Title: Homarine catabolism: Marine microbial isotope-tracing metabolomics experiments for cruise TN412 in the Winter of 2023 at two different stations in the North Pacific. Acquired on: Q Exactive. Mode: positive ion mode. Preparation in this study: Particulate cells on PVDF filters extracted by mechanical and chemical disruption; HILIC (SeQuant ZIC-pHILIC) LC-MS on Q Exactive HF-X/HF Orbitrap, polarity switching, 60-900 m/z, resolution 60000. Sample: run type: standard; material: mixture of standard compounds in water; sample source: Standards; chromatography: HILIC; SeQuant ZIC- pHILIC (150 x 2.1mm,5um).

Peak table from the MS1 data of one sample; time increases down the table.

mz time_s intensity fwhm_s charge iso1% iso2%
146.980 172 9.7e4 17 - - -
234.185 172 4.4e4 64 - - -
97.040 172 3.4e4 36 - - -
213.094 172 3.0e4 7 - - -
474.201 172 2.6e4 8 - - -
190.071 173 1.6e5 32 - - -
353.936 173 7.2e4 17 - - -
241.004 173 2.8e4 83 - - -
355.935 175 3.3e4 48 - - -
153.077 176 2.4e4 6 - - -
169.122 176 2.4e4 9 - - -
215.164 177 3.0e4 14 - - -
340.349 177 2.9e4 17 - - -
115.039 177 2.7e4 17 - - -
112.051 179 6.3e4 10 - - -
112.062 179 3.2e4 75 - - -
112.087 180 1.5e5 17 3 29 -
122.027 180 1.3e5 21 - - -
158.045 180 4.9e4 21 - - -
226.053 180 3.1e4 17 - - -
179.093 180 2.8e4 7 - - -
212.028 180 2.4e4 7 - - -
199.181 181 3.6e4 28 - - -
534.329 181 3.3e4 28 - - -
158.154 181 3.2e4 66 - - -
270.038 181 3.0e4 10 - - -
219.048 181 2.7e4 45 - - -
104.037 181 2.4e4 21 - - -
69.045 182 1.3e5 13 - - -
88.051 182 3.2e4 53 - - -
129.066 182 2.6e4 10 - - -
141.102 183 2.4e4 22 - - -
138.103 185 2.6e4 16 - - -
171.014 186 2.0e5 15 - - -
318.028 186 2.8e4 12 - - -
127.050 187 1.5e5 16 - - -
112.175 187 7.2e4 15 - - -
112.051 187 6.5e4 7 - - -
250.051 187 5.4e4 30 - - -
362.093 187 4.0e4 36 - - -
100.040 187 3.6e4 87 - - -
310.311 187 3.1e4 23 - - -
295.034 188 4.2e4 12 - - -
84.045 188 3.0e4 34 - - -
236.073 188 6.1e4 27 - - -
235.081 189 8.2e4 22 - - -
405.200 189 3.0e4 28 - - -
150.027 189 2.9e4 27 - - -
424.264 189 2.6e4 16 - - -
147.085 190 5.9e4 34 - - -
281.150 190 5.7e4 43 - - -
313.143 190 3.6e4 10 - - -
216.067 190 2.7e4 12 - - -
208.983 191 1.6e5 25 - - -
112.087 191 1.1e5 5 3 36 -
215.143 191 4.2e4 12 - - -
239.149 191 2.9e4 24 - - -
227.212 191 2.7e4 7 - - -
210.017 192 4.8e4 19 - - -
354.984 192 4.4e4 16 - - -
314.992 193 1.6e5 17 - - -
115.123 193 3.1e4 7 - - -
84.081 193 2.7e4 16 - - -
253.968 193 2.6e4 22 - - -
85.077 194 2.2e5 4 - - -
384.220 194 9.3e4 14 - - -
293.010 194 3.5e4 16 - - -
130.086 194 3.2e4 26 - - -
380.079 195 7.2e4 21 - - -
520.355 195 3.5e4 12 - - -
226.180 195 3.4e4 46 - - -
366.374 195 3.3e4 4 - - -
97.065 195 2.7e4 10 - - -
460.994 197 4.1e4 16 - - -
171.138 197 2.9e4 12 - - -
139.123 197 2.8e4 17 - - -
314.947 198 5.3e4 27 - - -
102.067 199 2.4e5 5 - - -
123.067 199 2.2e5 4 - - -
113.071 199 2.2e5 4 - - -
89.072 199 2.1e5 4 - - -
207.124 199 2.1e5 228 - - -
164.093 199 2.1e5 6 - - -
152.082 199 2.1e5 5 - - -
166.098 199 2.0e5 4 - - -
128.082 199 1.8e5 7 - - -
87.092 199 1.8e5 5 - - -
165.114 199 1.7e5 4 - - -
103.087 199 1.7e5 4 - - -
138.066 199 1.7e5 4 - - -
75.056 199 1.5e5 49 - - -
108.056 199 1.4e5 5 - - -
127.087 199 1.4e5 4 - - -
114.067 199 1.3e5 8 - - -
109.076 199 1.2e5 5 - - -
148.087 199 1.2e5 6 - - -
195.124 199 1.1e5 4 - - -
195.088 199 7.9e4 6 - - -
144.077 199 7.6e4 8 - - -
233.113 199 6.7e4 6 - - -
236.114 199 5.5e4 16 - - -
96.056 199 5.2e4 21 - - -
228.124 199 4.9e4 14 - - -
139.018 199 4.8e4 8 - - -
168.069 199 4.5e4 6 - - -
157.097 199 4.4e4 16 - - -
69.045 199 3.5e4 11 - - -
262.143 199 3.5e4 10 - - -
384.359 199 3.3e4 40 - - -
88.051 199 3.0e4 5 - - -
127.112 199 2.9e4 8 - - -
92.058 199 2.6e4 10 - - -
257.267 199 3.6e4 40 - - -
274.955 200 6.2e4 25 - - -
152.047 200 3.4e4 27 - - -
154.086 200 2.8e4 4 - - -
106.066 201 3.5e4 13 - - -
65.027 201 2.9e4 16 - - -
288.290 201 2.8e4 10 - - -
340.349 202 3.5e4 9 - - -
91.051 202 3.1e4 8 - - -
312.041 203 3.9e4 30 - - -
109.102 203 3.9e4 5 - - -
164.136 203 2.8e4 45 - - -
122.072 204 2.2e5 4 - - -
136.087 204 1.2e5 4 - - -
164.093 204 1.2e5 5 - - -
105.045 204 4.7e4 8 - - -
114.128 204 3.2e4 65 - - -
93.041 205 6.9e4 9 - - -
285.098 205 4.8e4 25 - - -
286.213 205 2.5e4 8 - - -
150.555 206 5.5e4 10 - - -
60.065 206 5.1e4 77 - - -
223.096 206 4.3e4 21 - - -
136.062 206 3.9e4 16 - - -
117.102 207 2.9e4 5 - - -
340.882 209 3.1e4 13 - - -
133.051 210 5.3e4 22 - - -
177.055 210 4.5e4 25 - - -
77.039 210 4.1e4 18 - - -
361.165 211 5.9e4 15 - - -
217.107 211 5.1e4 12 - - -
511.163 212 8.3e4 15 - - -
112.051 212 5.5e4 15 - - -
230.248 212 5.1e4 18 - - -
149.943 212 4.3e4 8 - - -
168.946 213 9.5e4 86 - - -
149.601 213 9.2e4 22 - - -
112.200 213 5.2e4 21 - - -
168.069 213 5.1e4 6 - - -
139.123 213 4.5e4 7 - - -
67.042 213 3.5e4 26 - - -
114.119 214 1.7e5 301 - - -
123.067 214 1.7e5 21 - - -
108.043 214 1.2e5 19 - - -
492.324 214 4.6e4 30 - - -
362.093 214 4.3e4 4 - - -
473.198 215 1.7e5 83 - - -
94.041 216 9.0e4 21 - - -
550.131 216 7.6e4 8 - - -
335.978 216 4.9e4 18 - - -
128.107 217 1.0e5 17 - - -
150.174 217 8.9e4 11 - - -
149.982 217 5.1e4 10 - - -
96.056 217 3.7e4 13 - - -
112.024 217 3.3e4 32 - - -
130.159 218 1.0e5 147 - - -
135.054 218 1.0e5 17 - - -
105.045 218 6.4e4 16 - - -
149.941 218 6.1e4 15 - - -
313.996 218 6.0e4 99 - - -
213.094 218 4.5e4 56 - - -
355.934 219 3.7e4 8 - - -
230.038 219 4.6e4 19 - - -
109.076 219 3.7e4 25 - - -
212.027 219 2.8e4 8 - - -
150.556 220 9.7e4 16 - - -
256.059 220 4.5e4 52 - - -
149.070 220 4.0e4 8 - - -
459.115 221 3.5e4 6 - - -
95.025 222 1.1e5 329 - - -
80.050 222 8.8e4 36 - - -
112.421 222 5.9e4 10 - - -
112.175 222 5.9e4 7 - - -
217.107 222 4.3e4 16 - - -
111.805 223 5.7e4 71 - - -
228.232 223 5.2e4 20 - - -
112.051 223 4.3e4 6 - - -
101.071 224 2.1e5 4 - - -
140.082 224 1.5e5 4 - - -
87.056 224 1.4e5 9 - - -
128.082 224 9.3e4 5 - - -
102.067 224 8.5e4 7 - - -
137.082 224 8.3e4 8 - - -
136.087 224 7.4e4 9 - - -
144.077 224 3.5e4 13 - - -
91.042 225 4.1e4 21 - - -
190.071 226 1.7e5 27 - - -
190.045 226 1.1e5 24 - - -
166.975 226 5.0e4 47 - - -
77.039 226 4.1e4 24 - - -
153.139 227 4.2e4 121 - - -
111.067 227 3.7e4 8 - - -
215.088 227 3.6e4 5 - - -
100.040 227 3.3e4 23 - - -
147.085 229 4.2e4 14 - - -
80.050 230 9.0e4 158 - - -
149.117 230 5.3e4 61 - - -
112.421 230 4.9e4 16 - - -
75.100 230 4.7e4 38 - - -
112.050 230 4.5e4 8 - - -
212.028 230 3.4e4 6 - - -
358.234 230 2.8e4 17 - - -
369.135 230 3.4e4 14 - - -
186.944 230 3.2e4 18 - - -
66.035 230 2.6e4 6 - - -
163.076 231 3.3e4 12 - - -
227.212 231 2.6e4 44 - - -
88.051 231 2.6e4 12 - - -
160.023 231 2.6e4 6 - - -
85.077 232 1.7e5 4 - - -
252.109 232 1.1e5 26 - - -
172.061 233 4.1e4 32 - - -
102.128 233 2.7e4 14 - - -
155.107 233 2.5e4 7 - - -
139.050 234 2.5e4 26 - - -
141.114 235 3.4e4 65 - - -
125.038 237 2.5e4 12 - - -
135.067 237 2.5e4 9 - - -
274.910 238 7.3e4 14 - - -
318.028 238 2.5e4 16 - - -
300.202 238 2.5e4 8 - - -
234.918 239 1.2e5 90 - - -
96.081 239 7.5e4 13 - - -
112.051 239 6.4e4 6 - - -
150.027 239 3.2e4 70 - - -
424.264 239 2.7e4 45 - - -
342.107 239 2.5e4 11 - - -
384.403 240 3.9e4 35 - - -
128.082 240 3.2e4 26 - - -
230.140 241 2.7e4 11 - - -
108.056 242 2.7e4 21 - - -
340.882 242 2.7e4 31 - - -
112.051 242 5.0e4 5 - - -
128.071 242 4.4e4 31 - - -
310.311 243 3.7e4 44 - - -
332.185 243 2.8e4 18 - - -
139.123 243 2.6e4 7 - - -
168.069 244 5.2e4 8 - - -
116.071 244 5.2e4 41 - - -
215.089 244 2.6e4 7 - - -
400.916 246 2.6e4 18 - - -
152.082 246 2.6e4 7 - - -
116.017 246 2.4e4 11 - - -
216.096 247 5.0e4 25 - - -
178.980 247 3.8e4 14 - - -
107.967 247 3.4e4 71 - - -
360.324 247 3.0e4 25 - - -
235.081 248 8.4e4 15 - - -
113.035 248 6.9e4 12 - - -
216.067 248 2.6e4 16 - - -
316.189 249 6.3e4 32 - - -
203.103 249 5.2e4 69 - - -
135.102 249 4.2e4 22 - - -
257.153 249 4.0e4 23 - - -
112.051 250 5.4e4 9 - - -
294.952 251 2.1e5 89 - - -
285.098 251 3.8e4 42 - - -
282.030 251 2.5e4 40 - - -
215.164 251 2.5e4 57 - - -
93.045 252 2.7e4 46 - - -
250.051 253 4.7e4 26 - - -
362.093 253 4.4e4 31 - - -
358.234 253 2.7e4 21 - - -
236.073 253 7.7e4 20 - - -
405.200 253 4.8e4 57 - - -
262.144 253 2.7e4 50 - - -
85.077 254 1.6e5 4 - - -
245.113 254 7.4e4 23 - - -
112.421 254 4.4e4 22 - - -
340.268 254 3.6e4 37 - - -
108.081 254 2.9e4 41 - - -
319.055 254 2.5e4 18 - - -
420.146 255 3.2e4 51 - - -
142.123 255 2.7e4 25 - - -
160.023 256 3.0e4 6 - - -
362.024 259 3.4e4 40 - - -
92.058 259 3.1e4 6 - - -
95.019 260 3.4e4 64 - - -
335.158 260 3.3e4 29 - - -
151.087 260 2.5e4 14 - - -
84.064 261 4.1e4 18 - - -
252.025 261 3.3e4 48 - - -
186.944 261 2.7e4 20 - - -
98.061 262 3.2e4 35 - - -
86.061 263 1.5e5 76 - - -
119.090 263 7.4e4 167 - - -
97.065 263 2.7e4 9 - - -
102.128 263 2.7e4 17 - - -
112.062 264 1.0e5 9 - - -
212.074 264 7.2e4 24 - - -
96.045 264 5.0e4 8 - - -
191.111 264 3.7e4 28 - - -
69.045 264 3.3e4 23 - - -
88.051 264 3.2e4 34 - - -
113.046 264 2.9e4 6 - - -
97.051 264 2.9e4 6 - - -
355.368 264 2.6e4 11 - - -
112.051 265 5.2e4 15 - - -
124.040 265 3.5e4 41 - - -
89.080 265 2.5e4 17 - - -
219.048 265 2.5e4 7 - - -
96.081 265 8.4e4 41 - - -
139.123 265 3.4e4 24 - - -
384.403 265 3.2e4 17 - - -
213.094 265 3.0e4 23 - - -
84.081 265 3.0e4 17 - - -
141.102 265 2.9e4 7 - - -
369.135 265 2.7e4 36 - - -
239.149 265 2.7e4 8 - - -
107.061 265 2.6e4 7 - - -
243.207 265 2.5e4 17 - - -
259.148 266 6.6e4 40 - - -
99.092 266 2.7e4 16 - - -
112.087 267 1.7e5 19 3 20 -
97.040 267 5.2e4 16 - - -
96.056 267 4.4e4 14 - - -
128.082 267 3.7e4 14 - - -
149.082 267 3.7e4 14 - - -
167.093 267 3.7e4 7 - - -
114.066 267 3.2e4 16 - - -
163.098 267 3.1e4 8 - - -
164.093 267 3.0e4 15 - - -
154.098 267 2.7e4 13 - - -
138.103 267 2.7e4 6 - - -
285.200 268 3.1e4 23 - - -
139.050 268 2.8e4 17 - - -
302.305 268 2.6e4 16 - - -
104.107 269 4.5e4 20 - - -
319.055 270 2.7e4 21 - - -
266.007 271 2.5e4 17 - - -
316.285 271 2.4e4 11 - - -
281.150 272 5.2e4 23 - - -
401.248 272 2.7e4 16 - - -
399.109 274 3.6e4 55 - - -
91.051 274 3.4e4 42 - - -
97.065 275 3.0e4 23 - - -
95.050 276 5.8e4 61 - - -
334.944 276 5.6e4 27 - - -
112.050 276 4.2e4 11 - - -
226.053 276 3.3e4 22 - - -
236.113 276 3.2e4 12 - - -
152.071 276 2.6e4 13 - - -
362.023 279 3.2e4 19 - - -
89.108 280 3.3e4 42 - - -
122.097 280 3.3e4 38 - - -
125.038 280 2.5e4 14 - - -
160.097 280 2.4e4 22 - - -
62.982 281 1.8e5 53 - - -
384.359 281 4.2e4 32 - - -
217.089 281 4.1e4 65 - - -
398.088 281 3.3e4 30 - - -
256.166 282 5.9e4 49 - - -
310.311 282 4.1e4 30 - - -
474.201 282 3.6e4 17 - - -
108.081 282 2.7e4 8 - - -
154.026 282 2.7e4 10 - - -
141.102 283 2.8e4 12 - - -
340.882 283 2.8e4 16 - - -
256.264 285 2.3e5 200 - - -
384.403 285 2.6e4 11 - - -
219.048 285 2.6e4 21 - - -
112.051 286 5.2e4 13 - - -
152.047 286 4.2e4 10 - - -
112.024 286 3.6e4 54 - - -
141.051 286 3.5e4 26 - - -
352.072 286 3.1e4 17 - - -
132.102 287 3.0e4 15 - - -
89.080 287 2.8e4 5 - - -
112.421 287 4.6e4 13 - - -
220.133 288 8.2e4 160 - - -
96.081 291 7.4e4 4 - - -
176.035 291 3.8e4 18 - - -
424.264 291 3.0e4 10 - - -
228.123 291 2.8e4 9 - - -
421.150 291 2.4e4 12 - - -
97.077 292 2.5e5 4 - - -
122.072 292 2.5e5 4 - - -
125.082 292 2.3e5 10 - - -
84.056 292 2.2e5 4 - - -
110.072 292 2.1e5 4 - - -
85.077 292 1.7e5 4 - - -
102.067 292 1.6e5 5 - - -
126.066 292 1.5e5 4 - - -
117.066 292 1.5e5 4 - - -
89.072 292 1.2e5 4 - - -
151.097 292 1.2e5 4 - - -
165.114 292 9.9e4 5 - - -
114.067 292 8.4e4 5 - - -
